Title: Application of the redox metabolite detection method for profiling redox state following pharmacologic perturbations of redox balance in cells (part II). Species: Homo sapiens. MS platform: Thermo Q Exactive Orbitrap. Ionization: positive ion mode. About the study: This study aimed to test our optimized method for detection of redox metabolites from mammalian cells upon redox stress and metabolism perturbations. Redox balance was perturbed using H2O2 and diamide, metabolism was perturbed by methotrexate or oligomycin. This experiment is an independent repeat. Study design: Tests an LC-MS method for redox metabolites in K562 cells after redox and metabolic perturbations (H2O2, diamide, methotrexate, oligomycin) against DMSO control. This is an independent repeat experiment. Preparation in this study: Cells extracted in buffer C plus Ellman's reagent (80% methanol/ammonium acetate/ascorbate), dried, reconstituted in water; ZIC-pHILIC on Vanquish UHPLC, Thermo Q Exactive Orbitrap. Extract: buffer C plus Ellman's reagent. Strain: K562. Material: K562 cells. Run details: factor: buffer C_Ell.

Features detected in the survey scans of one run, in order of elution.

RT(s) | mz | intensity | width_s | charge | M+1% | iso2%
695 | 354.867 | 4.6e4 | 15 | - | - | -
698 | 192.050 | 2.0e5 | 13 | - | - | -
698 | 262.906 | 1.8e5 | 26 | - | - | -
698 | 382.865 | 5.9e4 | 17 | - | - | -
698 | 950.933 | 4.7e4 | 11 | - | - | -
698 | 300.891 | 4.5e4 | 13 | - | - | -
700 | 142.948 | 5.7e5 | 31 | - | - | -
700 | 706.082 | 2.0e5 | 15 | - | - | -
700 | 617.822 | 1.9e5 | 46 | 2 | 67 | -
700 | 340.080 | 1.8e5 | 13 | - | - | -
700 | 467.996 | 1.6e5 | 22 | - | - | -
700 | 380.858 | 7.3e4 | 20 | - | - | -
700 | 151.112 | 6.5e4 | 150 | - | - | -
700 | 275.934 | 6.0e4 | 26 | - | - | -
700 | 438.854 | 5.4e4 | 17 | - | - | -
700 | 112.087 | 5.0e4 | 59 | - | - | -
700 | 436.866 | 4.7e4 | 15 | - | - | -
700 | 357.283 | 4.5e4 | 15 | - | - | -
702 | 617.948 | 2.5e5 | 28 | - | - | -
702 | 234.077 | 2.4e5 | 44 | - | - | -
702 | 706.225 | 1.8e5 | 22 | - | - | -
702 | 158.096 | 1.1e5 | 252 | - | - | -
702 | 431.384 | 9.9e4 | 98 | - | - | -
702 | 218.984 | 9.3e4 | 80 | - | - | -
702 | 618.448 | 9.0e4 | 20 | - | - | -
702 | 705.794 | 7.3e4 | 17 | - | - | -
702 | 489.965 | 6.4e4 | 17 | - | - | -
702 | 72.081 | 5.8e4 | 59 | - | - | -
702 | 166.107 | 5.4e4 | 46 | - | - | -
704 | 205.154 | 6.9e5 | 15 | 1 | 12 | -
704 | 201.984 | 2.7e5 | 13 | - | - | -
704 | 617.697 | 1.4e5 | 13 | - | - | -
704 | 706.368 | 1.1e5 | 33 | - | - | -
704 | 203.007 | 8.8e4 | 28 | - | - | -
704 | 332.912 | 6.5e4 | 9 | - | - | -
704 | 158.165 | 5.5e4 | 22 | - | - | -
704 | 90.091 | 5.1e4 | 33 | - | - | -
704 | 278.202 | 5.0e4 | 72 | - | - | -
704 | 280.104 | 4.7e4 | 9 | - | - | -
704 | 152.128 | 4.6e4 | 31 | - | - | -
706 | 168.990 | 3.5e5 | 13 | - | - | -
706 | 238.038 | 2.8e5 | 13 | - | - | -
706 | 190.971 | 2.1e5 | 13 | - | - | -
706 | 212.953 | 2.0e5 | 11 | - | - | -
706 | 150.979 | 1.9e5 | 11 | - | - | -
706 | 657.123 | 1.7e5 | 13 | 1 | 30 | -
706 | 309.165 | 1.4e5 | 15 | - | - | -
706 | 164.128 | 9.9e4 | 33 | - | - | -
706 | 139.050 | 8.5e4 | 166 | - | - | -
706 | 749.081 | 5.5e4 | 9 | - | - | -
706 | 173.103 | 4.9e4 | 9 | - | - | -
706 | 399.250 | 4.8e4 | 17 | - | - | -
709 | 454.097 | 4.0e5 | 13 | 1 | 15 | -
709 | 619.166 | 1.7e5 | 15 | - | - | -
709 | 705.939 | 1.1e5 | 33 | - | - | -
709 | 476.079 | 9.4e4 | 9 | - | - | -
709 | 766.777 | 8.4e4 | 11 | - | - | -
709 | 669.078 | 8.2e4 | 13 | - | - | -
709 | 706.511 | 7.9e4 | 28 | - | - | -
709 | 153.091 | 5.3e4 | 59 | - | - | -
709 | 225.196 | 5.1e4 | 33 | - | - | -
709 | 291.640 | 4.8e4 | 24 | - | - | -
709 | 671.073 | 4.6e4 | 9 | - | - | -
711 | 277.103 | 8.1e5 | 15 | 1 | 13 | -
711 | 590.089 | 2.0e5 | 15 | - | - | -
711 | 147.113 | 1.6e5 | 15 | - | - | -
711 | 234.061 | 8.2e4 | 24 | - | - | -
711 | 484.116 | 5.5e4 | 11 | - | - | -
711 | 129.102 | 5.2e4 | 17 | - | - | -
711 | 300.201 | 4.7e4 | 48 | - | - | -
711 | 82.014 | 4.7e4 | 28 | - | - | -
712 | 308.081 | 9.2e4 | 16 | - | - | -
713 | 262.050 | 2.5e5 | 28 | - | - | -
713 | 259.092 | 2.2e5 | 15 | - | - | -
713 | 184.065 | 8.5e4 | 48 | - | - | -
713 | 605.923 | 8.3e4 | 17 | - | - | -
713 | 499.003 | 8.3e4 | 22 | - | - | -
713 | 139.018 | 7.0e4 | 46 | - | - | -
713 | 724.875 | 6.4e4 | 20 | - | - | -
713 | 703.573 | 5.8e4 | 26 | - | - | -
713 | 310.086 | 5.6e4 | 11 | - | - | -
713 | 248.076 | 4.9e4 | 11 | - | - | -
713 | 383.217 | 4.6e4 | 22 | - | - | -
715 | 319.077 | 3.3e5 | 13 | - | - | -
715 | 548.974 | 1.6e5 | 20 | - | - | -
715 | 522.922 | 1.5e5 | 22 | - | - | -
715 | 626.902 | 1.2e5 | 24 | - | - | -
715 | 257.153 | 1.0e5 | 70 | - | - | -
715 | 712.007 | 1.0e5 | 11 | - | - | -
715 | 702.898 | 9.0e4 | 15 | - | - | -
715 | 642.880 | 7.8e4 | 11 | - | - | -
715 | 524.974 | 6.0e4 | 20 | - | - | -
715 | 149.060 | 5.9e4 | 70 | - | - | -
715 | 544.904 | 5.6e4 | 9 | - | - | -
717 | 604.922 | 3.3e5 | 20 | - | - | -
717 | 563.949 | 2.9e5 | 17 | - | - | -
717 | 322.076 | 1.5e5 | 13 | - | - | -
717 | 97.029 | 1.0e5 | 17 | - | - | -
717 | 540.933 | 1.0e5 | 17 | - | - | -
717 | 549.970 | 9.9e4 | 17 | - | - | -
717 | 97.027 | 8.1e4 | 17 | - | - | -
717 | 184.081 | 6.4e4 | 22 | - | - | -
717 | 712.222 | 5.5e4 | 9 | - | - | -
717 | 193.143 | 4.9e4 | 37 | - | - | -
717 | 308.090 | 4.7e4 | 19 | - | - | -
719 | 284.196 | 8.3e5 | 102 | - | - | -
719 | 245.076 | 8.2e5 | 15 | 1 | 9 | -
719 | 547.972 | 6.8e5 | 17 | - | - | -
719 | 523.972 | 3.5e5 | 22 | - | - | -
719 | 524.955 | 2.9e5 | 17 | 1 | 21 | -
719 | 968.943 | 1.8e5 | 13 | 1 | 22 | -
719 | 212.087 | 1.6e5 | 31 | - | - | -
719 | 620.898 | 1.5e5 | 20 | - | - | -
719 | 428.275 | 1.3e5 | 111 | - | - | -
719 | 621.066 | 1.3e5 | 11 | - | - | -
719 | 990.918 | 1.3e5 | 15 | - | - | -
719 | 358.233 | 1.1e5 | 98 | - | - | -
719 | 234.185 | 1.1e5 | 506 | - | - | -
719 | 285.069 | 7.2e4 | 17 | - | - | -
719 | 253.103 | 7.1e4 | 17 | - | - | -
719 | 325.043 | 6.4e4 | 11 | - | - | -
719 | 193.133 | 6.0e4 | 59 | - | - | -
719 | 164.103 | 5.8e4 | 11 | - | - | -
719 | 606.922 | 5.7e4 | 11 | - | - | -
719 | 474.379 | 5.5e4 | 39 | - | - | -
719 | 285.182 | 5.5e4 | 31 | - | - | -
719 | 280.104 | 5.2e4 | 11 | - | - | -
719 | 227.066 | 4.9e4 | 11 | - | - | -
722 | 444.031 | 4.9e5 | 37 | 1 | 13 | -
722 | 383.399 | 2.3e5 | 133 | 1 | 25 | -
722 | 405.009 | 2.0e5 | 22 | - | - | -
722 | 422.036 | 1.6e5 | 22 | - | - | -
722 | 212.084 | 1.6e5 | 33 | - | - | -
722 | 530.033 | 1.3e5 | 22 | - | - | -
722 | 271.053 | 8.3e4 | 15 | - | - | -
722 | 828.589 | 8.1e4 | 15 | - | - | -
722 | 170.058 | 7.5e4 | 33 | - | - | -
722 | 180.087 | 5.7e4 | 48 | - | - | -
722 | 174.128 | 5.5e4 | 98 | - | - | -
722 | 399.250 | 5.4e4 | 20 | - | - | -
722 | 265.179 | 5.3e4 | 55 | - | - | -
722 | 537.898 | 5.1e4 | 11 | - | - | -
722 | 474.991 | 4.6e4 | 13 | - | - | -
724 | 621.938 | 3.4e5 | 13 | 1 | 29 | 17
724 | 528.942 | 3.4e5 | 24 | - | - | -
724 | 299.013 | 2.7e5 | 17 | - | - | -
724 | 212.106 | 1.3e5 | 31 | - | - | -
724 | 288.084 | 1.1e5 | 15 | - | - | -
724 | 648.889 | 9.9e4 | 13 | - | - | -
724 | 642.871 | 9.0e4 | 11 | - | - | -
724 | 184.082 | 7.3e4 | 22 | - | - | -
724 | 740.845 | 6.7e4 | 11 | - | - | -
724 | 719.914 | 6.2e4 | 9 | - | - | -
724 | 337.008 | 5.5e4 | 11 | - | - | -
724 | 200.184 | 5.1e4 | 76 | - | - | -
724 | 290.269 | 4.6e4 | 48 | - | - | -
726 | 259.021 | 8.9e5 | 15 | 1 | 6 | -
726 | 142.938 | 3.2e5 | 15 | - | - | -
726 | 322.089 | 2.9e5 | 17 | - | - | -
726 | 277.031 | 2.8e5 | 20 | - | - | -
726 | 218.975 | 1.0e5 | 15 | - | - | -
726 | 140.995 | 8.7e4 | 9 | - | - | -
726 | 710.649 | 8.3e4 | 15 | - | - | -
726 | 109.028 | 6.1e4 | 9 | - | - | -
726 | 150.027 | 6.0e4 | 129 | - | - | -
726 | 172.097 | 5.9e4 | 9 | - | - | -
726 | 213.015 | 5.5e4 | 9 | - | - | -
726 | 190.034 | 5.1e4 | 11 | - | - | -
728 | 310.008 | 6.8e5 | 11 | - | - | -
728 | 292.982 | 3.8e5 | 11 | - | - | -
728 | 338.040 | 2.7e5 | 11 | - | - | -
728 | 137.983 | 1.8e5 | 13 | - | - | -
728 | 176.995 | 1.7e5 | 11 | - | - | -
728 | 314.964 | 1.7e5 | 11 | - | - | -
728 | 212.043 | 1.6e5 | 15 | - | - | -
728 | 243.026 | 1.4e5 | 15 | - | - | -
728 | 225.016 | 1.1e5 | 13 | - | - | -
728 | 637.916 | 1.0e5 | 13 | - | - | -
728 | 340.019 | 7.9e4 | 17 | - | - | -
728 | 724.072 | 7.3e4 | 9 | - | - | -
728 | 292.942 | 7.1e4 | 9 | - | - | -
728 | 168.990 | 7.1e4 | 9 | - | - | -
728 | 133.028 | 7.0e4 | 9 | - | - | -
728 | 257.932 | 7.0e4 | 9 | - | - | -
728 | 240.906 | 6.6e4 | 9 | - | - | -
728 | 466.013 | 6.2e4 | 11 | - | - | -
728 | 208.982 | 6.0e4 | 9 | - | - | -
728 | 225.071 | 5.9e4 | 9 | - | - | -
728 | 417.970 | 5.8e4 | 13 | - | - | -
728 | 426.990 | 5.7e4 | 20 | - | - | -
728 | 207.005 | 5.4e4 | 9 | - | - | -
728 | 529.986 | 5.2e4 | 17 | - | - | -
728 | 226.159 | 4.7e4 | 39 | - | - | -
728 | 185.070 | 4.6e4 | 15 | - | - | -
730 | 386.061 | 3.7e5 | 11 | - | - | -
730 | 193.034 | 2.4e5 | 13 | - | - | -
730 | 264.071 | 1.9e5 | 13 | - | - | -
730 | 152.057 | 1.6e5 | 11 | - | - | -
730 | 262.887 | 1.5e5 | 15 | - | - | -
730 | 846.948 | 1.3e5 | 15 | - | - | -
730 | 129.018 | 1.1e5 | 13 | - | - | -
730 | 364.202 | 1.0e5 | 17 | - | - | -
730 | 127.039 | 9.7e4 | 33 | - | - | -
730 | 130.086 | 9.7e4 | 50 | - | - | -
730 | 723.929 | 8.6e4 | 13 | - | - | -
730 | 309.129 | 6.9e4 | 11 | - | - | -
730 | 400.970 | 6.4e4 | 13 | - | - | -
730 | 138.055 | 6.1e4 | 22 | - | - | -
730 | 868.930 | 6.0e4 | 13 | - | - | -
730 | 703.573 | 5.6e4 | 9 | - | - | -
730 | 133.061 | 5.3e4 | 9 | - | - | -
730 | 178.123 | 5.0e4 | 43 | - | - | -
730 | 260.001 | 4.8e4 | 9 | - | - | -
730 | 475.167 | 4.7e4 | 11 | - | - | -
733 | 139.003 | 1.5e5 | 13 | - | - | -
733 | 482.934 | 1.5e5 | 15 | - | - | -
733 | 175.024 | 1.4e5 | 13 | - | - | -
733 | 147.029 | 1.3e5 | 13 | - | - | -
733 | 824.970 | 1.3e5 | 13 | - | - | -
733 | 618.073 | 1.0e5 | 7 | - | - | -
733 | 320.061 | 8.9e4 | 9 | - | - | -
733 | 314.146 | 4.9e4 | 33 | - | - | -
733 | 177.091 | 4.6e4 | 24 | - | - | -
735 | 238.092 | 4.6e5 | 15 | - | - | -
735 | 324.997 | 8.9e4 | 15 | - | - | -
735 | 702.980 | 8.7e4 | 15 | - | - | -
735 | 340.063 | 8.4e4 | 13 | - | - | -
735 | 680.998 | 7.2e4 | 11 | - | - | -
735 | 253.103 | 6.3e4 | 13 | - | - | -
735 | 250.188 | 5.0e4 | 28 | - | - | -
735 | 334.965 | 4.9e4 | 9 | - | - | -
737 | 256.030 | 2.1e5 | 20 | - | - | -
737 | 297.056 | 1.6e5 | 20 | - | - | -
737 | 823.987 | 9.2e4 | 15 | - | - | -
737 | 274.040 | 6.1e4 | 15 | - | - | -
737 | 625.922 | 6.0e4 | 15 | - | - | -
737 | 993.906 | 4.7e4 | 11 | - | - | -
739 | 505.960 | 4.4e5 | 22 | - | - | -
739 | 464.081 | 3.5e5 | 13 | 1 | 14 | -
739 | 505.974 | 2.9e5 | 24 | - | - | -
739 | 621.694 | 2.1e5 | 54 | - | - | -
739 | 521.938 | 1.1e5 | 24 | - | - | -
739 | 603.938 | 8.2e4 | 20 | - | - | -
739 | 845.963 | 7.3e4 | 11 | - | - | -
739 | 447.347 | 4.8e4 | 17 | - | - | -
741 | 606.084 | 2.4e5 | 15 | - | - | -
741 | 621.067 | 2.2e5 | 26 | - | - | -
741 | 404.025 | 9.1e4 | 28 | - | - | -
741 | 291.640 | 7.0e4 | 11 | - | - | -
741 | 628.065 | 6.2e4 | 13 | - | - | -
741 | 522.988 | 5.1e4 | 17 | - | - | -
741 | 172.097 | 5.1e4 | 26 | - | - | -
741 | 474.378 | 4.9e4 | 11 | - | - | -
741 | 280.104 | 4.5e4 | 33 | - | - | -
743 | 710.077 | 9.0e5 | 37 | - | - | -
743 | 527.957 | 8.3e4 | 33 | - | - | -
743 | 169.134 | 6.2e4 | 148 | - | - | -
743 | 139.018 | 6.0e4 | 46 | - | - | -
746 | 709.934 | 8.1e5 | 46 | - | - | -
746 | 709.648 | 3.6e5 | 26 | - | - | -
746 | 827.922 | 2.6e5 | 48 | 2 | 109 | -
746 | 621.819 | 2.3e5 | 17 | - | - | -
746 | 371.013 | 1.1e5 | 28 | - | - | -
746 | 828.757 | 9.5e4 | 17 | - | - | -
746 | 706.083 | 6.6e4 | 9 | - | - | -
746 | 546.987 | 5.7e4 | 15 | - | - | -
748 | 369.249 | 8.9e5 | 22 | 1 | 20 | -
748 | 709.791 | 6.4e5 | 35 | - | - | -
748 | 621.443 | 5.3e5 | 37 | - | - | -
748 | 621.193 | 3.6e5 | 46 | - | - | -
748 | 306.093 | 2.9e5 | 15 | - | - | -
748 | 185.128 | 1.7e5 | 22 | - | - | -
748 | 191.139 | 1.5e5 | 17 | - | - | -
748 | 353.003 | 1.5e5 | 26 | - | - | -
748 | 616.081 | 1.2e5 | 15 | - | - | -
748 | 495.075 | 1.1e5 | 17 | - | - | -
748 | 617.064 | 8.7e4 | 15 | - | - | -
748 | 527.942 | 6.7e4 | 20 | - | - | -
748 | 193.143 | 5.7e4 | 50 | - | - | -
748 | 123.117 | 5.1e4 | 63 | - | - | -
748 | 392.995 | 5.0e4 | 24 | - | - | -
748 | 164.930 | 4.8e4 | 26 | - | - | -
750 | 621.318 | 5.1e5 | 48 | - | - | -
750 | 621.569 | 4.6e5 | 28 | - | - | -
750 | 710.364 | 4.2e5 | 35 | - | - | -
750 | 344.184 | 2.7e5 | 15 | - | - | -
750 | 177.061 | 8.0e4 | 15 | - | - | -
750 | 275.037 | 5.9e4 | 13 | - | - | -
750 | 128.071 | 5.2e4 | 41 | - | - | -
750 | 517.057 | 4.7e4 | 11 | - | - | -
750 | 758.220 | 4.5e4 | 35 | 1 | 66 | -
752 | 710.220 | 6.8e5 | 37 | - | - | -
752 | 155.079 | 2.9e5 | 20 | - | - | -
752 | 710.507 | 2.0e5 | 39 | - | - | -
752 | 710.650 | 1.4e5 | 20 | - | - | -
752 | 328.075 | 8.0e4 | 15 | - | - | -
752 | 213.160 | 5.5e4 | 24 | - | - | -
752 | 684.202 | 4.9e4 | 13 | - | - | -
752 | 399.346 | 4.6e4 | 74 | - | - | -
754 | 70.065 | 2.6e5 | 20 | - | - | -
754 | 179.128 | 8.7e4 | 30 | - | - | -
754 | 169.122 | 4.8e4 | 17 | - | - | -
757 | 828.089 | 3.7e5 | 48 | - | - | -
757 | 236.998 | 1.8e5 | 39 | - | - | -
757 | 828.590 | 1.7e5 | 39 | - | - | -
757 | 434.334 | 4.9e4 | 96 | - | - | -
757 | 122.071 | 4.7e4 | 39 | - | - | -
759 | 239.139 | 8.9e5 | 528 | - | - | -
759 | 424.102 | 7.7e5 | 11 | 1 | 15 | -
759 | 357.249 | 4.1e5 | 24 | 1 | 19 | -
759 | 157.170 | 2.6e5 | 65 | - | - | -
759 | 384.967 | 2.2e5 | 41 | - | - | -
759 | 446.084 | 1.2e5 | 13 | - | - | -
759 | 827.755 | 1.2e5 | 28 | - | - | -
759 | 250.051 | 5.7e4 | 30 | - | - | -
759 | 300.201 | 5.1e4 | 17 | - | - | -
759 | 401.024 | 5.1e4 | 11 | - | - | -
761 | 189.135 | 4.8e5 | 22 | 1 | 8 | -
761 | 828.256 | 3.7e5 | 46 | - | - | -
761 | 206.055 | 3.0e5 | 22 | - | - | -
761 | 194.118 | 1.8e5 | 233 | - | - | -
761 | 181.991 | 1.7e5 | 24 | - | - | -
761 | 270.148 | 1.3e5 | 30 | - | - | -
761 | 313.175 | 1.2e5 | 202 | - | - | -
761 | 316.188 | 8.8e4 | 26 | - | - | -
761 | 383.013 | 5.0e4 | 13 | - | - | -
761 | 143.107 | 4.8e4 | 50 | - | - | -
761 | 193.134 | 4.7e4 | 30 | - | - | -
761 | 112.087 | 4.5e4 | 15 | - | - | -
763 | 442.959 | 2.1e5 | 20 | - | - | -
763 | 436.942 | 1.0e5 | 17 | - | - | -
763 | 244.968 | 9.2e4 | 22 | - | - | -
763 | 291.640 | 7.6e4 | 33 | - | - | -
763 | 406.949 | 6.6e4 | 28 | - | - | -
763 | 259.939 | 6.6e4 | 20 | - | - | -
763 | 220.925 | 5.8e4 | 22 | - | - | -
763 | 225.196 | 4.6e4 | 30 | - | - | -
765 | 477.968 | 2.2e5 | 17 | - | - | -
765 | 345.050 | 9.2e4 | 24 | - | - | -
765 | 322.034 | 6.8e4 | 17 | - | - | -
765 | 217.028 | 6.5e4 | 13 | - | - | -
765 | 440.267 | 6.2e4 | 22 | - | - | -
765 | 454.953 | 6.2e4 | 13 | - | - | -
765 | 324.023 | 5.1e4 | 13 | - | - | -
765 | 282.221 | 4.7e4 | 39 | - | - | -
765 | 435.979 | 4.6e4 | 15 | - | - | -
767 | 144.102 | 5.5e5 | 24 | - | - | -
767 | 320.001 | 3.8e5 | 24 | - | - | -
767 | 278.974 | 2.2e5 | 24 | - | - | -
767 | 464.941 | 2.0e5 | 26 | - | - | -
767 | 304.023 | 1.9e5 | 22 | - | - | -
767 | 376.951 | 1.9e5 | 26 | - | - | -
767 | 499.950 | 1.5e5 | 22 | - | - | -
767 | 638.973 | 1.4e5 | 13 | - | - | -
767 | 296.985 | 1.3e5 | 24 | - | - | -
767 | 262.906 | 1.2e5 | 61 | - | - | -
767 | 458.922 | 1.1e5 | 20 | - | - | -
767 | 483.973 | 1.0e5 | 17 | - | - | -
767 | 176.961 | 9.1e4 | 22 | - | - | -
767 | 284.991 | 8.9e4 | 15 | - | - | -
767 | 360.973 | 8.6e4 | 24 | - | - | -
767 | 332.999 | 6.5e4 | 113 | - | - | -
767 | 520.930 | 6.3e4 | 11 | - | - | -
767 | 578.882 | 5.8e4 | 13 | - | - | -
767 | 679.898 | 5.3e4 | 15 | - | - | -
767 | 382.956 | 5.1e4 | 17 | - | - | -
770 | 160.076 | 4.4e5 | 41 | 1 | 10 | -
770 | 142.948 | 4.4e5 | 59 | - | - | -
770 | 363.924 | 1.3e5 | 28 | - | - | -
770 | 183.110 | 8.2e4 | 17 | - | - | -
770 | 398.933 | 7.8e4 | 28 | - | - | -
770 | 406.145 | 7.1e4 | 11 | - | - | -
770 | 245.961 | 5.6e4 | 15 | - | - | -
770 | 455.884 | 5.0e4 | 20 | - | - | -
770 | 476.935 | 4.9e4 | 15 | - | - | -
770 | 357.907 | 4.7e4 | 20 | - | - | -
770 | 353.935 | 4.6e4 | 20 | - | - | -
770 | 413.078 | 4.5e4 | 17 | - | - | -
772 | 234.077 | 7.7e5 | 28 | 1 | 8 | -
772 | 130.086 | 2.8e5 | 17 | - | - | -
772 | 933.777 | 2.7e5 | 13 | - | - | -
772 | 203.053 | 6.1e4 | 17 | - | - | -
774 | 988.585 | 3.1e5 | 17 | - | - | -
774 | 988.644 | 2.8e5 | 13 | - | - | -
774 | 988.763 | 2.7e5 | 20 | - | - | -
774 | 175.144 | 1.6e5 | 20 | - | - | -
774 | 988.881 | 1.5e5 | 20 | - | - | -
774 | 177.102 | 9.0e4 | 37 | - | - | -
774 | 828.756 | 7.0e4 | 11 | - | - | -
774 | 261.121 | 6.5e4 | 33 | - | - | -
774 | 232.043 | 5.8e4 | 15 | - | - | -
774 | 72.081 | 5.0e4 | 15 | - | - | -
776 | 933.832 | 2.9e5 | 11 | - | - | -
776 | 243.157 | 1.6e5 | 20 | - | - | -
776 | 392.130 | 8.0e4 | 13 | - | - | -
776 | 621.067 | 7.8e4 | 22 | - | - | -
776 | 172.133 | 4.9e4 | 115 | - | - | -
776 | 200.184 | 4.6e4 | 37 | - | - | -
778 | 779.517 | 9.6e4 | 9 | - | - | -
778 | 933.499 | 9.2e4 | 15 | - | - | -
